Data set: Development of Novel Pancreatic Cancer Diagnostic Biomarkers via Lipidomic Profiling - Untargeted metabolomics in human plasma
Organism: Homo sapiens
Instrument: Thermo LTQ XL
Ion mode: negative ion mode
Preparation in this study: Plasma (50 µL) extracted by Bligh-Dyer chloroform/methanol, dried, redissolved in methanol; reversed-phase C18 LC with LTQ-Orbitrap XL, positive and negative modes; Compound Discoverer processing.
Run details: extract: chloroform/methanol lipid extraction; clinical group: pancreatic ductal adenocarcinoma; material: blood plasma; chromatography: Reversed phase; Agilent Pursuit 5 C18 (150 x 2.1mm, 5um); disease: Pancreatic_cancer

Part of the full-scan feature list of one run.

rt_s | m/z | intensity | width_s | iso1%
8 | 89.024 | 5.4e4 | 7 | -
9 | 91.004 | 1.9e5 | 11 | -
16 | 170.944 | 5.1e4 | 5 | -
31 | 91.004 | 1.8e5 | 9 | -
39 | 162.982 | 4.9e4 | 8 | -
49 | 91.004 | 1.7e5 | 6 | -
49 | 170.944 | 5.6e4 | 18 | -
49 | 89.024 | 5.6e4 | 19 | -
53 | 162.982 | 5.0e4 | 10 | -
62 | 91.004 | 1.3e5 | 6 | -
63 | 160.842 | 2.7e5 | 2 | -
63 | 162.839 | 2.4e5 | 3 | -
63 | 156.895 | 1.3e5 | 2 | -
65 | 150.886 | 8.1e5 | 5 | -
65 | 152.883 | 8.0e5 | 5 | -
65 | 210.842 | 4.7e5 | 5 | -
65 | 208.845 | 3.7e5 | 4 | -
65 | 154.880 | 2.6e5 | 2 | -
65 | 96.922 | 1.8e5 | 2 | -
66 | 268.800 | 6.6e5 | 4 | -
66 | 266.803 | 4.2e5 | 3 | -
66 | 270.797 | 4.0e5 | 5 | -
66 | 215.032 | 3.0e6 | 10 | -
66 | 217.029 | 9.5e5 | 10 | -
66 | 187.006 | 7.1e5 | 9 | -
67 | 94.925 | 1.0e6 | 9 | -
67 | 92.928 | 1.0e6 | 9 | -
67 | 246.950 | 4.5e5 | 7 | -
67 | 160.915 | 3.3e5 | 8 | -
67 | 218.873 | 2.7e5 | 7 | -
67 | 162.912 | 2.4e5 | 3 | -
69 | 225.061 | 1.1e6 | 12 | -
69 | 220.870 | 2.6e5 | 7 | -
71 | 102.957 | 1.5e6 | 12 | -
71 | 104.954 | 5.4e5 | 12 | -
71 | 145.019 | 1.5e6 | 15 | -
72 | 179.056 | 1.2e6 | 12 | -
72 | 269.087 | 6.1e5 | 14 | -
74 | 170.944 | 4.5e5 | 9 | -
74 | 228.902 | 3.3e5 | 10 | -
74 | 230.899 | 2.3e5 | 5 | -
74 | 112.985 | 2.7e6 | 8 | -
74 | 157.011 | 6.2e5 | 8 | -
74 | 180.972 | 5.6e5 | 5 | -
74 | 238.931 | 5.2e5 | 8 | -
74 | 248.959 | 4.2e5 | 4 | -
76 | 89.024 | 4.3e5 | 14 | -
78 | 148.980 | 1.5e5 | 3 | -
78 | 146.983 | 4.7e5 | 10 | -
78 | 201.037 | 2.0e5 | 2 | -
79 | 160.915 | 1.3e5 | 3 | -
79 | 167.021 | 1.9e5 | 5 | -
80 | 280.022 | 2.2e5 | 3 | -
80 | 152.883 | 2.5e5 | 21 | -
81 | 187.006 | 2.8e5 | 15 | -
81 | 150.886 | 2.8e5 | 23 | -
81 | 268.800 | 1.8e5 | 22 | -
81 | 210.842 | 1.6e5 | 19 | -
81 | 208.844 | 1.3e5 | 7 | -
83 | 367.157 | 6.2e5 | 3 | -
83 | 129.055 | 3.1e5 | 6 | -
88 | 369.172 | 1.4e5 | 5 | -
91 | 397.177 | 1.6e5 | 4 | -
97 | 160.842 | 8.9e5 | 38 | -
97 | 162.839 | 8.2e5 | 38 | -
97 | 197.807 | 4.0e5 | 38 | -
97 | 164.836 | 2.5e5 | 28 | -
100 | 257.095 | 9.7e5 | 8 | 13
105 | 411.223 | 4.3e5 | 13 | -
105 | 413.220 | 1.2e5 | 7 | -
106 | 421.252 | 4.3e5 | 9 | -
107 | 374.243 | 2.6e5 | 9 | -
107 | 195.810 | 2.9e5 | 38 | -
108 | 199.804 | 1.8e5 | 38 | -
108 | 410.220 | 2.0e6 | 16 | -
108 | 420.249 | 1.9e6 | 9 | -
108 | 412.217 | 6.2e5 | 13 | -
108 | 91.004 | 2.2e5 | 6 | -
115 | 343.993 | 1.8e5 | 76 | -
121 | 164.855 | 1.4e5 | 6 | -
121 | 164.927 | 1.1e5 | 9 | -
121 | 221.841 | 7.7e4 | 5 | -
122 | 219.844 | 1.2e5 | 20 | -
122 | 255.821 | 1.2e5 | 19 | -
125 | 257.818 | 1.1e5 | 19 | -
126 | 293.175 | 6.2e5 | 8 | 19
126 | 329.151 | 2.1e5 | 8 | -
126 | 191.107 | 2.5e5 | 8 | -
130 | 221.841 | 6.9e4 | 5 | -
130 | 164.927 | 1.2e5 | 42 | -
135 | 212.978 | 2.4e5 | 108 | -
137 | 359.221 | 7.3e4 | 12 | -
137 | 411.192 | 5.5e4 | 11 | -
149 | 168.989 | 1.5e5 | 147 | -
149 | 228.902 | 7.9e4 | 53 | -
150 | 267.122 | 6.8e4 | 5 | -
151 | 160.915 | 6.5e4 | 24 | -
151 | 154.974 | 5.8e4 | 49 | -
151 | 296.889 | 5.0e4 | 12 | -
151 | 162.982 | 4.8e4 | 18 | -
152 | 104.954 | 1.6e5 | 76 | -
152 | 170.944 | 1.2e5 | 67 | -
157 | 335.221 | 6.2e4 | 7 | -
157 | 230.899 | 5.1e4 | 35 | -
159 | 174.956 | 1.5e5 | 69 | -
164 | 162.982 | 4.6e4 | 15 | -
164 | 240.928 | 4.5e4 | 13 | -
165 | 233.154 | 8.4e4 | 7 | -
166 | 112.985 | 9.6e5 | 89 | -
166 | 238.931 | 1.5e5 | 56 | -
166 | 296.889 | 4.3e4 | 6 | -
172 | 180.972 | 2.3e5 | 83 | -
172 | 242.942 | 7.8e4 | 50 | -
172 | 306.918 | 7.5e4 | 37 | -
176 | 405.227 | 7.9e4 | 5 | -
176 | 395.198 | 7.5e4 | 5 | -
178 | 239.066 | 6.1e4 | 3 | -
180 | 311.167 | 4.9e4 | 7 | -
184 | 317.211 | 1.2e5 | 16 | -
186 | 145.018 | 5.6e4 | 28 | -
190 | 391.295 | 4.3e6 | 7 | 26
190 | 427.271 | 7.3e5 | 6 | 25
190 | 459.282 | 3.3e5 | 7 | 24
190 | 449.253 | 1.8e5 | 7 | -
192 | 395.197 | 2.3e5 | 7 | -
192 | 397.195 | 6.9e4 | 5 | -
193 | 104.954 | 7.6e4 | 23 | -
194 | 405.226 | 1.7e5 | 7 | -
194 | 325.183 | 7.0e4 | 9 | -
195 | 295.226 | 3.3e5 | 7 | -
195 | 363.214 | 6.7e4 | 4 | -
197 | 250.144 | 5.5e5 | 6 | 14
198 | 248.959 | 2.2e5 | 79 | -
198 | 170.944 | 6.6e4 | 21 | -
198 | 242.942 | 5.0e4 | 17 | -
200 | 343.226 | 4.5e5 | 13 | 23
200 | 411.214 | 7.5e4 | 11 | -
201 | 407.143 | 1.1e5 | 5 | -
201 | 317.211 | 8.0e4 | 4 | -
203 | 323.170 | 2.3e5 | 6 | -
203 | 313.141 | 1.5e5 | 6 | -
203 | 315.138 | 6.0e4 | 3 | -
203 | 277.165 | 5.7e4 | 3 | -
205 | 297.242 | 5.1e4 | 4 | -
207 | 321.209 | 2.3e5 | 6 | -
207 | 316.946 | 9.5e4 | 66 | -
207 | 339.198 | 7.5e4 | 10 | -
209 | 321.238 | 8.0e4 | 7 | -
209 | 345.242 | 7.7e4 | 7 | -
214 | 485.280 | 5.5e4 | 14 | -
214 | 512.297 | 2.7e5 | 5 | 23
215 | 586.312 | 8.9e4 | 5 | -
217 | 562.312 | 5.2e4 | 3 | -
218 | 319.227 | 4.9e5 | 5 | 23
218 | 387.214 | 8.6e4 | 4 | -
218 | 91.004 | 4.4e4 | 13 | -
219 | 170.944 | 3.8e4 | 3 | -
221 | 317.211 | 5.3e4 | 4 | -
221 | 284.222 | 3.9e4 | 3 | -
222 | 378.240 | 1.8e5 | 5 | -
222 | 473.281 | 1.5e5 | 6 | 29
222 | 528.283 | 4.6e4 | 3 | -
222 | 606.300 | 3.9e4 | 3 | -
223 | 538.313 | 4.7e5 | 6 | 25
223 | 343.226 | 7.2e4 | 4 | -
226 | 341.211 | 5.6e4 | 3 | -
226 | 157.011 | 4.4e4 | 18 | -
228 | 364.259 | 1.1e5 | 5 | -
228 | 249.148 | 9.2e4 | 3 | -
230 | 349.240 | 5.0e5 | 5 | 18
230 | 612.328 | 1.8e5 | 5 | 33
230 | 80.965 | 6.7e4 | 3 | -
231 | 588.328 | 3.0e5 | 6 | 31
231 | 524.277 | 2.3e5 | 4 | 27
231 | 526.313 | 1.1e5 | 4 | -
231 | 599.317 | 4.7e4 | 3 | -
232 | 500.275 | 1.7e5 | 5 | 22
233 | 564.328 | 1.6e6 | 6 | 30
233 | 295.226 | 4.0e4 | 2 | -
234 | 476.276 | 3.5e5 | 4 | 22
234 | 554.300 | 8.2e4 | 5 | -
234 | 632.315 | 6.0e4 | 5 | -
237 | 552.328 | 4.2e4 | 3 | -
238 | 608.316 | 7.9e4 | 8 | -
238 | 379.233 | 1.0e5 | 5 | -
240 | 248.959 | 8.2e4 | 8 | -
240 | 157.011 | 4.9e4 | 8 | -
240 | 145.018 | 2.8e4 | 3 | -
242 | 590.344 | 1.1e5 | 4 | -
242 | 566.344 | 1.1e5 | 4 | -
243 | 530.299 | 1.2e5 | 9 | -
243 | 91.004 | 3.0e4 | 5 | -
243 | 271.227 | 4.5e4 | 4 | -
244 | 480.307 | 6.7e4 | 7 | -
245 | 540.328 | 3.9e6 | 7 | 28
245 | 102.976 | 7.5e4 | 4 | -
245 | 154.974 | 5.9e4 | 9 | -
245 | 128.975 | 3.3e4 | 4 | -
247 | 452.276 | 3.5e5 | 5 | 22
247 | 391.148 | 9.3e4 | 4 | -
247 | 393.145 | 3.3e4 | 2 | -
248 | 383.247 | 6.4e4 | 6 | -
249 | 218.971 | 3.9e4 | 20 | -
250 | 566.343 | 1.5e6 | 5 | 29
250 | 297.242 | 9.4e4 | 4 | -
250 | 634.330 | 5.9e4 | 5 | -
251 | 556.315 | 7.4e4 | 5 | -
251 | 478.292 | 1.4e5 | 5 | -
253 | 157.011 | 2.9e4 | 4 | -
253 | 301.216 | 1.9e5 | 4 | -
254 | 269.211 | 5.1e4 | 5 | -
254 | 271.227 | 8.1e5 | 5 | 16
254 | 339.214 | 1.4e5 | 4 | -
256 | 112.985 | 7.2e5 | 20 | -
256 | 277.216 | 1.2e5 | 4 | -
256 | 145.018 | 4.7e4 | 8 | -
257 | 436.281 | 4.0e5 | 4 | 21
257 | 524.333 | 1.9e5 | 5 | 31
257 | 465.339 | 1.2e5 | 8 | -
258 | 419.300 | 8.0e4 | 4 | -
258 | 157.011 | 4.4e4 | 3 | -
259 | 554.344 | 1.9e5 | 8 | 26
260 | 297.242 | 7.2e4 | 5 | -
261 | 370.294 | 8.1e4 | 3 | -
262 | 462.297 | 1.6e5 | 4 | -
262 | 248.959 | 1.6e5 | 11 | -
262 | 180.972 | 1.4e5 | 17 | -
262 | 316.947 | 6.5e4 | 9 | -
262 | 253.216 | 6.1e4 | 3 | -
263 | 526.349 | 2.3e5 | 5 | -
263 | 479.354 | 1.7e5 | 5 | 29
265 | 327.232 | 2.3e6 | 4 | 24
265 | 395.218 | 1.9e5 | 5 | -
265 | 283.242 | 1.4e5 | 4 | -
265 | 745.607 | 1.2e5 | 8 | 56
265 | 509.328 | 4.6e4 | 3 | -
266 | 670.579 | 5.6e4 | 3 | -
267 | 552.364 | 9.5e4 | 4 | -
269 | 303.232 | 5.5e5 | 5 | 21
270 | 349.261 | 3.6e5 | 3 | -
271 | 465.302 | 1.6e6 | 5 | 29
271 | 359.290 | 5.0e5 | 3 | -
271 | 493.370 | 2.3e5 | 3 | -
271 | 669.576 | 1.7e5 | 8 | -
271 | 299.258 | 2.7e5 | 3 | -
271 | 389.207 | 2.5e5 | 4 | -
271 | 396.216 | 1.3e5 | 3 | -
271 | 445.330 | 9.4e4 | 2 | -
272 | 568.359 | 9.8e5 | 7 | 29
272 | 279.232 | 9.5e5 | 4 | 19
273 | 363.208 | 3.1e5 | 5 | -
273 | 480.307 | 6.3e5 | 4 | 26
273 | 411.278 | 1.3e5 | 7 | -
273 | 453.205 | 7.2e4 | 3 | -
274 | 329.247 | 2.3e5 | 4 | -
276 | 636.346 | 3.9e4 | 4 | -
278 | 479.317 | 5.2e4 | 6 | -
280 | 507.385 | 3.4e4 | 6 | -
280 | 157.011 | 3.3e4 | 6 | -
280 | 313.237 | 3.1e4 | 3 | -
283 | 367.245 | 3.2e4 | 3 | -
284 | 299.258 | 2.9e5 | 5 | -
284 | 327.289 | 2.6e5 | 7 | -
284 | 626.341 | 7.1e4 | 2 | -
285 | 464.312 | 3.4e5 | 4 | -
285 | 596.331 | 4.3e5 | 5 | 35
285 | 580.337 | 9.3e4 | 4 | -
286 | 297.242 | 2.1e5 | 5 | -
286 | 441.393 | 1.4e5 | 3 | -
286 | 373.305 | 7.0e4 | 2 | -
286 | 180.972 | 2.5e5 | 13 | -
286 | 447.331 | 2.1e5 | 4 | -
286 | 493.333 | 1.7e5 | 7 | -
286 | 365.207 | 1.3e5 | 5 | -
286 | 316.946 | 1.2e5 | 14 | -
286 | 343.993 | 1.1e5 | 20 | -
287 | 248.959 | 2.4e5 | 14 | -
287 | 255.232 | 1.8e5 | 4 | -
287 | 339.208 | 8.7e4 | 2 | -
288 | 325.273 | 1.2e5 | 4 | -
291 | 112.985 | 1.2e6 | 13 | -
291 | 409.367 | 4.3e4 | 3 | -
291 | 349.234 | 4.0e4 | 5 | -
291 | 281.247 | 1.1e6 | 4 | 18
291 | 327.253 | 1.8e5 | 4 | -
291 | 365.223 | 1.5e5 | 5 | -
291 | 331.263 | 1.1e5 | 3 | -
291 | 421.367 | 4.6e4 | 2 | -
292 | 391.223 | 1.3e5 | 7 | -
292 | 139.007 | 4.7e4 | 8 | -
292 | 187.006 | 4.2e4 | 3 | -
292 | 297.242 | 1.2e5 | 4 | -
292 | 425.361 | 6.4e4 | 3 | -
294 | 397.367 | 1.4e5 | 4 | -
294 | 344.279 | 1.1e5 | 5 | -
294 | 334.250 | 6.1e4 | 3 | -
294 | 393.276 | 4.5e4 | 2 | -
295 | 145.018 | 3.9e4 | 5 | -
295 | 404.300 | 4.8e4 | 3 | -
295 | 448.389 | 4.2e4 | 3 | -
296 | 157.011 | 4.6e4 | 3 | -
300 | 387.321 | 3.3e5 | 5 | 22
300 | 377.292 | 2.2e5 | 4 | 20
300 | 299.233 | 4.1e4 | 3 | -
301 | 346.175 | 1.3e6 | 6 | 19
301 | 564.341 | 8.6e5 | 6 | 36
301 | 610.346 | 3.0e4 | 3 | -
303 | 857.513 | 5.5e4 | 6 | 54
305 | 833.514 | 6.4e4 | 7 | 55
306 | 409.309 | 3.9e4 | 4 | -
307 | 411.382 | 2.8e4 | 3 | -
308 | 157.011 | 3.7e4 | 11 | -
308 | 118.992 | 2.1e4 | 8 | -
309 | 859.529 | 2.4e4 | 7 | -
311 | 658.476 | 5.1e4 | 4 | 42
311 | 818.550 | 5.2e4 | 8 | 51
311 | 154.974 | 3.6e4 | 11 | -
311 | 162.982 | 2.3e4 | 13 | -
313 | 430.352 | 3.9e4 | 5 | -
313 | 218.971 | 2.4e4 | 10 | -
313 | 172.966 | 2.3e4 | 7 | -
313 | 110.984 | 2.2e4 | 4 | -
315 | 866.551 | 3.1e4 | 6 | 51
316 | 491.338 | 1.0e5 | 4 | 35
316 | 457.236 | 6.7e4 | 3 | -
316 | 192.972 | 2.1e4 | 8 | -
319 | 393.239 | 1.8e5 | 7 | 22
319 | 329.268 | 9.1e4 | 4 | -
319 | 631.503 | 4.8e4 | 4 | -
320 | 367.239 | 5.4e5 | 5 | 18
320 | 283.263 | 3.8e5 | 5 | 18
321 | 353.304 | 4.2e5 | 4 | 24
321 | 370.277 | 1.2e5 | 4 | -
321 | 835.530 | 5.2e4 | 7 | -
322 | 309.278 | 1.0e5 | 3 | -
322 | 372.302 | 7.9e4 | 3 | -
322 | 139.006 | 6.7e4 | 11 | -
322 | 457.236 | 9.7e4 | 4 | -
322 | 321.278 | 4.9e4 | 5 | -
323 | 343.993 | 1.5e5 | 14 | -
323 | 393.254 | 8.4e4 | 4 | -
323 | 187.006 | 4.9e4 | 8 | -
323 | 885.544 | 5.4e5 | 7 | 50
326 | 115.185 | 8.2e4 | 3 | -
326 | 115.207 | 6.0e4 | 5 | -
326 | 115.164 | 5.0e4 | 4 | -
326 | 764.519 | 4.0e4 | 6 | -
326 | 861.545 | 1.6e5 | 8 | 58
326 | 145.783 | 4.4e4 | 5 | -
328 | 293.174 | 7.3e4 | 15 | -
328 | 115.188 | 3.9e4 | 5 | -
328 | 476.420 | 3.1e4 | 2 | -
329 | 218.971 | 3.8e4 | 6 | -
329 | 110.984 | 2.8e4 | 6 | -
329 | 162.982 | 2.8e4 | 69 | -
329 | 172.966 | 2.8e4 | 4 | -
329 | 154.974 | 6.5e4 | 9 | -
329 | 677.496 | 5.9e4 | 4 | -
332 | 327.263 | 5.7e4 | 4 | -
332 | 118.992 | 1.9e4 | 74 | -
337 | 887.559 | 5.5e4 | 8 | 45
341 | 250.144 | 1.4e4 | 17 | -
343 | 846.581 | 2.8e4 | 7 | 56
343 | 686.507 | 2.0e4 | 3 | -
345 | 894.582 | 1.2e4 | 5 | -
345 | 138.019 | 1.2e4 | 10 | -
346 | 172.966 | 1.1e4 | 11 | -
348 | 499.376 | 3.0e4 | 5 | -
348 | 863.561 | 1.9e4 | 12 | -
349 | 381.336 | 1.0e4 | 3 | -
351 | 679.511 | 3.7e4 | 7 | 45
353 | 157.011 | 2.9e4 | 34 | -
355 | 870.583 | 1.0e4 | 7 | -
357 | 112.985 | 4.8e5 | 42 | -
357 | 729.610 | 6.1e4 | 7 | 48
357 | 316.946 | 4.9e4 | 14 | -
357 | 384.933 | 1.4e4 | 7 | -
358 | 248.959 | 1.2e5 | 16 | -
358 | 180.972 | 9.6e4 | 23 | -
358 | 102.957 | 1.9e4 | 15 | -
359 | 709.643 | 2.8e4 | 6 | 45
362 | 719.530 | 1.2e5 | 6 | 42
363 | 787.516 | 1.6e4 | 5 | -
365 | 653.580 | 4.7e4 | 7 | 42
368 | 218.971 | 1.4e4 | 20 | -
368 | 128.974 | 1.2e4 | 4 | -
370 | 745.546 | 1.5e5 | 8 | 43
371 | 813.533 | 1.7e4 | 8 | -
371 | 735.517 | 9.2e3 | 4 | -
373 | 554.477 | 2.0e4 | 5 | -
375 | 113.989 | 9.8e3 | 5 | -
377 | 248.959 | 1.1e5 | 18 | -
377 | 102.957 | 1.4e4 | 18 | -
377 | 384.933 | 1.4e4 | 13 | -
377 | 238.930 | 1.1e4 | 5 | -
378 | 316.946 | 4.8e4 | 16 | -
379 | 139.007 | 9.2e3 | 22 | -
380 | 906.610 | 1.7e4 | 5 | 51
382 | 580.491 | 2.4e4 | 6 | -
383 | 733.545 | 7.0e4 | 7 | 42
